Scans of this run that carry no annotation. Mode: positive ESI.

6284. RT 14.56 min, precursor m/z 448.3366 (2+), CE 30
strong (>30%): 71.0860 85.1013 89.0597 133.0858
medium (5-30%): 68.0010 69.0704 87.0440 97.4229 99.1166 117.0908 141.1636 177.1123 221.1383 547.3313 564.3577 605.3717 622.3992 680.4426
weak (<5%): 72.0893 73.0652 83.0858 86.1048 90.0632 101.0596 131.0703 180.7924 199.2055 361.2307 369.7461 548.3313 565.3635 606.3783 623.4049 663.4081 681.4465 700.6359

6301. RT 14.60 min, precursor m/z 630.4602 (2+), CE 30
strong (>30%): 87.0441 117.0909 175.1327
medium (5-30%): 89.0597 97.4228 99.0804 100.1119 101.0596 101.0959 115.0752 119.0854 133.0857 157.1221 177.1121 193.0489 233.1745 239.1491 291.2177 349.2593 407.2992 630.4697 778.5511 836.5945 894.6334 952.6773 953.6750 1010.7078 1068.7520
weak (<5%): 97.0646 118.0941 149.0229 176.1375 297.1902 323.1473 621.9438 895.6277

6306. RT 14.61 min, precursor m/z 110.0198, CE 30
strong (>30%): 54.8976 55.2797 64.9401 97.4238

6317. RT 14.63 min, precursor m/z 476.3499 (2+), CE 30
strong (>30%): 87.0441 117.0909 175.1328
medium (5-30%): 68.0161 71.0860 85.1014 89.0598 97.4210 97.4276 99.0804 101.0599 101.0960 115.0753 133.0862 157.1223 177.1122 203.1275 221.1388 233.1753 291.2165 349.2569 407.2976 644.4613 680.4395 702.5010 760.5397
weak (<5%): 68.0122 69.0704 97.0649 135.1012 176.1365 241.6879 279.1796 556.7644 703.5029 738.4841

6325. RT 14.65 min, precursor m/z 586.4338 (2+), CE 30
strong (>30%): 117.0910 175.1328
medium (5-30%): 87.0441 89.0598 97.0648 97.4224 99.0803 101.0597 101.0962 115.0753 133.0857 157.1223 233.1748 291.2168 586.4373 748.5380 806.5829 864.6294 922.6615
weak (<5%): 81.0704 85.1014 108.0857 176.1366 191.1288 193.0494 212.6707 241.6894 262.1946 349.2599 407.3009 577.9246 690.4991 807.5895 865.6317 923.6652 980.7025

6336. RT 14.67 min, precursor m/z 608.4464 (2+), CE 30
strong (>30%): 89.0597 115.0753 117.0910 175.1330
medium (5-30%): 87.0441 97.0647 97.4261 99.0803 101.0596 101.0961 133.0860 157.1223 177.1125 193.0496 195.1223 233.1749 237.0756 291.2164 311.2061 734.5225 792.5657 850.6061 908.6467 966.6849
weak (<5%): 108.0856 110.0360 118.0944 159.1380 176.1359 241.6876 253.1647 369.2488 407.2973 608.4490 851.6115 909.6471

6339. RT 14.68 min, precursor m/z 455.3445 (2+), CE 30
strong (>30%): 71.0860 85.1013 89.0598 133.0858
medium (5-30%): 73.0287 80.0546 83.0859 87.0442 99.1166 101.0597 103.0752 117.0910 141.1636 177.1125 191.1279 221.1384 228.1454 261.2035 313.7472 438.3504 601.3736 619.3871 620.3962 636.4143 694.4572 878.7963
weak (<5%): 69.0704 124.4389 128.3736 160.2574 194.7120

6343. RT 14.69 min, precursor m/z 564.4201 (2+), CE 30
strong (>30%): 117.0909 175.1328
medium (5-30%): 87.0440 89.0597 97.4270 99.0801 101.0596 101.0961 115.0753 157.1225 233.1749 262.1949 291.2162 349.2580 407.2997 704.5093 762.5557 820.6021 878.6395
weak (<5%): 97.0647 100.1120 108.0858 118.0945 131.0701 133.0855 137.1065 147.1020 176.1362 204.1538 223.1539 309.2266 547.3923 555.9029 821.5980 936.6765 937.6888

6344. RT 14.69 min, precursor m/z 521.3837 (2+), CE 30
strong (>30%): 85.1013 87.0440 89.0597 117.0908 133.0857
medium (5-30%): 73.0289 83.0858 97.1009 97.4221 99.1167 102.0676 103.0755 115.0752 131.0697 141.1636 146.0936 177.1119 257.2477 693.4263 710.4505 751.4690 768.4938 769.4919 826.5375 827.5392
weak (<5%): 101.0962 108.3737 115.1264 129.0914 193.0280 194.3709 503.4082 535.9653 711.4495 771.8842 881.6309

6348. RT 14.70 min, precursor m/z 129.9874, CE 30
strong (>30%): 59.7143 69.8495

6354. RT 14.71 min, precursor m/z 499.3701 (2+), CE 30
strong (>30%): 71.0860 85.1014 87.0442 89.0598 133.0859 666.4274
medium (5-30%): 73.0289 83.0857 86.1047 97.4265 99.1170 117.0910 131.0704 141.1635 177.1120 257.2480 649.4045 667.4260 707.4446 724.4698 725.4697 782.5091
weak (<5%): 73.0654 80.0547 90.0631 101.0597 101.0962 103.0753 115.0755 147.1015 221.1383 228.1466 320.7522 631.3871 650.4037 783.5118

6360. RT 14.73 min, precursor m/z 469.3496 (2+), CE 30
strong (>30%): 469.3500
medium (5-30%): 71.0860 85.1014 87.0441 89.0597 115.0365 133.0859
weak (<5%): 68.0633 69.3649 69.9031 72.0893 81.2352 84.1153 88.0477 90.0630 97.4250 109.7895 115.0753 116.8956 117.0911 117.2625 141.1643 148.7356 177.1120 199.2901 228.7321 300.2655 406.0400 452.3647 514.6901 737.1895 771.8815

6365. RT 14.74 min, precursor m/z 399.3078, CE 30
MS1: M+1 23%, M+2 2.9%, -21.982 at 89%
strong (>30%): 399.3079
weak (<5%): 399.1985 399.2230 399.4160

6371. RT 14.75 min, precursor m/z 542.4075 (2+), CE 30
strong (>30%): 117.0909 175.1328
medium (5-30%): 85.1015 87.0443 89.0597 97.4241 99.0805 101.0597 101.0963 103.0752 115.0754 118.0947 133.0858 157.1225 204.1542 233.1750 291.2163 349.2581 407.2994 776.5702 834.6075
weak (<5%): 86.1047 108.0860 131.0702 135.1017 141.1637 176.1364 176.5508 262.1960 299.7281 465.3405 525.3909 526.2446 533.8965 702.7361 771.8495

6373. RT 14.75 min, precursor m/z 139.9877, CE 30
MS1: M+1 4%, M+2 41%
strong (>30%): 68.0329 116.9719
medium (5-30%): 62.9938 98.9612 139.9872

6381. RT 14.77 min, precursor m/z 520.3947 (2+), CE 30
strong (>30%): 117.0909 175.1328 233.1746
medium (5-30%): 87.0441 99.0804 101.0595 101.0960 108.0856 115.0753 118.0944 133.0860 157.1225 204.1537 262.1956 262.6977 264.2681 291.2168 349.2576 407.3008 503.3680 732.5427 790.5856
weak (<5%): 79.0651 89.0599 97.0647 100.1120 159.1378 176.1364 234.1774 270.7082 367.2683 465.3410 511.8801 771.2352 791.5855 848.6212

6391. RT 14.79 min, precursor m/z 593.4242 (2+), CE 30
strong (>30%): 87.0441
medium (5-30%): 89.0599 97.4244 101.0597 115.0754 117.0909 133.0857 157.1222 175.1333 203.1278 233.1745
weak (<5%): 88.0474 97.0645 99.0804 101.0961 110.0361 131.0700 195.1228 237.0762 253.1634 734.5237 792.5674 850.6100 908.6538

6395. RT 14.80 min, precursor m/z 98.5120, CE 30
strong (>30%): 50.0806 57.9354 81.0702 95.1138

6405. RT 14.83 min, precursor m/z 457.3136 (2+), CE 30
strong (>30%): 457.3122
weak (<5%): 68.2278 68.2316 82.8395 97.4216 97.4276 98.6596 110.5128 212.7786 580.1741 771.8555

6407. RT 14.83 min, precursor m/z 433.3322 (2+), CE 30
strong (>30%): 67.9653 67.9693 71.0859 85.1012 89.0595 97.4252 133.0855 209.1153 247.1667
medium (5-30%): 73.0653 86.5189 97.0427 101.0599 117.0911 141.1637 267.9042 365.0959 390.1915 447.3598 533.4279 534.3495 592.3892 676.3250

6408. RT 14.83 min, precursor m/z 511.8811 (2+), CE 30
strong (>30%): 87.0441 115.0753 117.0909 175.1329 233.1747
medium (5-30%): 71.0861 85.1013 89.0597 99.0803 101.0598 101.0959 108.0856 118.0943 133.0856 157.1222 159.0658 176.1353 291.2166 297.1892 327.2016 349.2568 407.2994 495.3919
weak (<5%): 75.0445 81.0704 97.0647 97.4234 137.1064 141.1636 177.1125 204.1535 256.2641 262.1954 283.2624 367.2711 493.3902

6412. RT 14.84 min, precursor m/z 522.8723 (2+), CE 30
strong (>30%): 81.0313 97.4222 117.0911 175.1329 186.1235 215.1447 679.4554 737.5059 795.5406 853.5759
medium (5-30%): 81.0700 85.1015 88.6670 89.0598 95.0857 99.0801 101.6764 115.0754 123.1164 157.1032 164.9846 233.1751 239.2361 244.1655 273.1875 313.1981 313.2738 329.1759 389.2514 403.2133 501.4759 621.4146 738.5033 771.4255 796.5453 854.5895

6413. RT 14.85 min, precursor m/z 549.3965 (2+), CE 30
strong (>30%): 87.0441
medium (5-30%): 89.0598 97.4266 115.0752 117.0911 175.1330 203.1273 233.1749
weak (<5%): 85.0659 88.0475 97.8954 98.0528 99.0805 101.0595 101.0961 133.0856 139.1118 141.7827 145.0862 157.1227 164.2572 189.7604 221.1381 249.3376 291.2172 385.7511 476.7296 476.8080 542.0651 549.3939 634.2038 771.6808 781.1868 890.5100

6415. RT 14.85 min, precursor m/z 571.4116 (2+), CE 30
strong (>30%): 87.0441 89.0597
medium (5-30%): 85.1012 88.6084 101.0959 103.0754 112.0790 115.0755 117.0911 133.0857 141.1637 175.1324 193.0492 233.1746 237.0752
weak (<5%): 156.3894 385.6813

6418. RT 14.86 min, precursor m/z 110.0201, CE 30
strong (>30%): 68.1954 97.4229
medium (5-30%): 67.8418 72.1600 84.2310 87.5849 91.5063 97.4285

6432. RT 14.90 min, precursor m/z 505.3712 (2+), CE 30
strong (>30%): 87.0441 101.0598 117.0910 175.1332
medium (5-30%): 99.0804 101.0962 115.0755 118.0942 203.1289 233.1746 241.6872 291.2166 407.3000 644.4520 702.4964 703.5115 760.5356 771.3038 818.5782 819.5827
weak (<5%): 77.2157 81.2971 88.0477 146.1111 148.7016 157.1222 159.7947 159.8081 204.1532 205.4049 434.4804 490.1678 521.0615

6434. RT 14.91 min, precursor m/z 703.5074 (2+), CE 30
strong (>30%): 115.0753 117.0910 133.0860 175.1328 233.1752
medium (5-30%): 97.0648 97.4279 99.0805 101.0599 101.0963 110.0363 118.0945 131.0707 149.0233 157.1227 159.1380 176.1371 177.1127 184.0734 193.0497 206.0573 221.1382 237.0756 281.1011 291.2170 325.1271 327.2009 694.9898 703.5114 808.5617 866.5972 924.6385 982.6783 1040.7312 1098.7673 1156.8142

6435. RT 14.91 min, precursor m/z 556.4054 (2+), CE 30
strong (>30%): 87.0442 115.0754 117.0910 131.0703 175.1328 233.1754 283.2636 300.2895
medium (5-30%): 85.1014 89.0598 97.0647 97.4198 97.4262 99.0805 101.0599 101.0963 108.0858 118.0945 133.0860 137.1071 157.1227 171.1016 177.1124 204.1545 262.1966 270.7098 283.1765 283.2922 291.2173 349.2578 371.2265 407.3002 465.3432 523.7600 771.8275 862.6056

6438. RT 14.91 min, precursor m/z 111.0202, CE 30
strong (>30%): 63.0180 72.2556 84.4993 97.4237

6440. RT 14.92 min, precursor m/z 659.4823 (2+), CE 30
strong (>30%): 115.0753 117.0909 175.1328
medium (5-30%): 99.0806 101.0596 101.0961 110.0362 133.0857 157.1225 177.1123 193.0493 233.1747 239.1490 291.2181 659.4822 836.5887 894.6276 952.6711 1010.7170 1068.7534
weak (<5%): 97.0647 108.0859 118.0946 149.0240 206.0569 221.1379 234.1780 237.0761 270.7085 281.1022 325.1294 349.2580 407.2989 720.5032 953.6738 1011.7112

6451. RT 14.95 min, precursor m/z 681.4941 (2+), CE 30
strong (>30%): 115.0754 117.0910 119.0855 175.1329
medium (5-30%): 97.4223 99.0803 101.0597 101.0961 110.0362 133.0858 157.1226 177.1122 193.0489 206.0565 233.1747 283.1754 291.2173 349.2596 672.9833 681.4855 880.6101 938.6589 996.6907 1054.7317
weak (<5%): 97.0647 108.0856 131.0697 159.1384 234.1787 237.0760 281.1004 341.2165 407.3013 764.5273 997.7154 1112.7742

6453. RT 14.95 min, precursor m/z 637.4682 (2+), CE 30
strong (>30%): 115.0753 117.0910 175.1329 233.1749
medium (5-30%): 89.0596 97.0648 97.4248 99.0805 101.0598 101.0962 110.0363 118.0945 133.0857 157.1224 177.1123 193.0493 241.6884 262.1955 291.2169 349.2595 407.3026 628.9529 637.4747 850.6036 908.6533 966.6918 1024.7278 1082.7773
weak (<5%): 131.0706 195.1232 206.0581 440.3252 734.5193 909.6524 967.6878 1025.7281

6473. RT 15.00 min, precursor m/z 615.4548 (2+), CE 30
strong (>30%): 115.0753 117.0910 175.1328 615.4627
medium (5-30%): 87.0442 89.0598 97.0648 97.4226 99.0803 101.0599 101.0964 118.0942 133.0859 157.1227 233.1749 270.7100 291.2171 407.2998 806.5823 864.6211 922.6584 980.6995
weak (<5%): 108.0853 141.3111 151.0960 159.1384 176.1363 215.9076 241.6886 262.1963 349.2573 771.8506 790.7114 799.6656 814.9054 1038.7400

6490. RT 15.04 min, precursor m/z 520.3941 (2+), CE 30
strong (>30%): 87.0441 115.0752 117.0909 175.1328 233.1749
medium (5-30%): 97.0646 97.4277 99.0803 101.0962 108.0856 118.0942 137.1066 146.1114 157.1221 159.1379 166.1279 176.1360 204.1541 262.1952 262.6970 291.2158 309.2274 320.2378 349.2578 367.2684 407.2993 425.3116 465.3405 503.3661 503.8684
weak (<5%): 81.0701 101.0595 116.0787 173.1168 270.7101 523.3797

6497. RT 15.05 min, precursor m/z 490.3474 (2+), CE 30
strong (>30%): 87.0442
medium (5-30%): 97.4233 99.0804 115.0753 117.0909 175.1330 203.1277
weak (<5%): 88.0476 101.0961 145.0862 157.1222 159.1378 163.0969 221.1382 233.1744 255.6857 261.1693 279.1811 284.7068 337.2220

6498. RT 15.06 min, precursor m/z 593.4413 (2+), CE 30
strong (>30%): 115.0753 117.0910 175.1328 233.1752
medium (5-30%): 87.0441 89.0599 97.0648 97.4221 99.0806 101.0598 101.0963 108.0858 118.0944 157.1228 241.6877 262.1953 291.2172 407.2995 820.5983 878.6446 936.6826
weak (<5%): 97.4279 110.0364 133.0860 137.1076 147.1014 176.1367 193.0502 203.0906 204.1537 234.1783 349.2599 584.9309 585.4297 593.4445 994.7294

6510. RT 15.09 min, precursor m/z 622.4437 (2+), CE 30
strong (>30%): 87.0441
medium (5-30%): 89.0596 97.4226 99.0803 101.0596 115.0752 117.0909 133.0854 157.1220 175.1328 203.1281 233.1747 622.4377
weak (<5%): 88.0476 97.0648 101.0961 110.0361 118.0947 131.0708 149.0230 159.1373 177.1118 193.0494 195.1232 206.0565 237.0763 255.6841 291.2169 311.2036 344.3147 613.9324 734.5276 792.5707 850.6184 908.6619

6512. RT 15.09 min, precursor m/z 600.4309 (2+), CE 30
strong (>30%): 87.0441
medium (5-30%): 89.0597 99.0804 101.0595 101.0959 115.0753 117.0910 133.0859 157.1219 175.1328 203.1274 233.1743 283.2634 344.3158
weak (<5%): 85.1011 97.0873 103.0754 120.1838 159.1380 163.0958 177.1120 193.0485 221.1389 256.2628 261.1703 267.9403 284.7051 291.2167 383.1982 557.1465 748.5379 771.2146 806.5771 864.6273 922.6704 937.5344

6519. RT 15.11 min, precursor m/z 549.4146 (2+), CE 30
strong (>30%): 101.0596 115.0753 117.0908 175.1328 233.1747
medium (5-30%): 87.0442 97.0644 97.4215 97.4281 99.0806 101.0959 108.0855 118.0948 157.1223 204.1535 241.6872 291.2171 349.2570 407.3015 540.8983 541.4015 790.5912 848.6290 985.3024
weak (<5%): 116.0787 135.1023 146.9009 212.6649 229.9559 276.5121 286.8592 333.8394 465.3416 532.3790 633.4421 1078.5333

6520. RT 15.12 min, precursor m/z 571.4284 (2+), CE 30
strong (>30%): 87.0441 115.0753 117.0909 175.1328
medium (5-30%): 89.0599 97.4232 99.0802 101.0596 131.0700 133.0858 157.1219 159.1377 204.1530 221.0806 233.1751 262.1956 291.2155 349.2589 407.2994 770.4344 834.6159
weak (<5%): 81.0703 84.8464 89.8860 108.0856 182.3275 259.8378 319.2141 340.9639 461.7932 465.3424 485.2339 562.9111 591.3676 776.5735 948.8736

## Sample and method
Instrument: Thermo Scientific Q Exactive Plus
Repository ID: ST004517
